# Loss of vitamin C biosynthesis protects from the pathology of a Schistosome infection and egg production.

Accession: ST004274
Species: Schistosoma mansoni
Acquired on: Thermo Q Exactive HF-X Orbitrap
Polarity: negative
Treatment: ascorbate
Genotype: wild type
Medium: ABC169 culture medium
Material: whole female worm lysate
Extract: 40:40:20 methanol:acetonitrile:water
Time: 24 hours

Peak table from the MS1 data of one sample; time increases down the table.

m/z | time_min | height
428.027 | 8.40 | 2.1e6
272.054 | 8.40 | 1.5e5
229.083 | 8.40 | 1.1e5
173.082 | 8.40 | 9.7e4
397.002 | 8.40 | 9.0e4
487.100 | 8.41 | 1.1e6
547.121 | 8.41 | 5.7e5
170.997 | 8.41 | 3.0e5
194.906 | 8.41 | 3.0e5
111.009 | 8.41 | 2.7e5
429.058 | 8.41 | 2.4e5
181.009 | 8.41 | 1.5e5
258.921 | 8.41 | 1.4e5
232.925 | 8.41 | 1.4e5
385.975 | 8.41 | 1.3e5
247.040 | 8.41 | 1.3e5
173.957 | 8.41 | 1.2e5
416.027 | 8.41 | 1.2e5
569.103 | 8.41 | 1.1e5
168.836 | 8.41 | 1.1e5
174.955 | 8.41 | 9.5e4
114.079 | 8.41 | 9.5e4
101.061 | 8.43 | 2.1e6
208.935 | 8.43 | 8.1e5
326.111 | 8.43 | 3.8e5
154.947 | 8.43 | 3.2e5
248.024 | 8.43 | 2.0e5
271.105 | 8.43 | 1.3e5
209.934 | 8.43 | 9.6e4
255.158 | 8.43 | 9.5e4
132.982 | 8.43 | 8.4e4
239.077 | 8.45 | 2.5e6
210.932 | 8.45 | 3.1e5
170.046 | 8.45 | 1.9e5
232.979 | 8.45 | 1.9e5
211.134 | 8.45 | 9.3e4
257.078 | 8.47 | 2.2e6
88.042 | 8.47 | 5.3e5
291.084 | 8.47 | 1.2e5
382.136 | 8.47 | 9.9e4
218.067 | 8.49 | 2.0e6
185.057 | 8.49 | 2.8e5
472.159 | 8.49 | 2.6e5
760.264 | 8.49 | 1.4e5
260.999 | 8.49 | 1.4e5
296.038 | 8.49 | 1.3e5
202.036 | 8.49 | 1.1e5
283.192 | 8.49 | 1.1e5
273.038 | 8.49 | 9.8e4
326.049 | 8.49 | 8.3e4
239.017 | 8.51 | 1.8e6
329.030 | 8.51 | 1.3e6
197.040 | 8.51 | 9.2e5
164.012 | 8.51 | 3.6e5
450.173 | 8.51 | 2.3e5
351.012 | 8.51 | 1.3e5
134.036 | 8.53 | 1.0e6
174.041 | 8.53 | 9.3e5
266.940 | 8.53 | 5.3e5
139.007 | 8.53 | 2.4e5
269.089 | 8.53 | 1.7e5
188.963 | 8.55 | 1.8e6
361.007 | 8.55 | 1.1e6
166.054 | 8.55 | 6.3e5
192.988 | 8.55 | 4.4e5
360.011 | 8.55 | 3.3e5
357.104 | 8.55 | 2.6e5
173.045 | 8.55 | 2.2e5
215.067 | 8.55 | 2.1e5
88.025 | 8.55 | 1.6e5
259.141 | 8.55 | 1.6e5
564.118 | 8.55 | 1.4e5
173.093 | 8.55 | 1.4e5
396.115 | 8.55 | 1.3e5
101.063 | 8.55 | 1.2e5
247.094 | 8.57 | 1.2e6
311.169 | 8.57 | 2.8e5
284.029 | 8.57 | 2.7e5
374.157 | 8.57 | 2.6e5
554.158 | 8.57 | 2.3e5
179.066 | 8.57 | 2.2e5
265.019 | 8.57 | 2.0e5
273.157 | 8.57 | 1.8e5
334.125 | 8.57 | 1.5e5
339.200 | 8.57 | 1.2e5
94.030 | 8.57 | 1.1e5
179.051 | 8.59 | 1.6e6
215.027 | 8.59 | 2.9e5
325.184 | 8.59 | 2.4e5
170.057 | 8.59 | 2.3e5
99.045 | 8.59 | 2.3e5
88.056 | 8.59 | 2.1e5
231.062 | 8.59 | 1.9e5
282.157 | 8.59 | 1.4e5
77.813 | 8.59 | 1.3e5
101.024 | 8.61 | 1.6e6
359.120 | 8.61 | 1.4e6
261.059 | 8.61 | 1.1e6
547.168 | 8.61 | 1.1e6
555.154 | 8.61 | 5.1e5
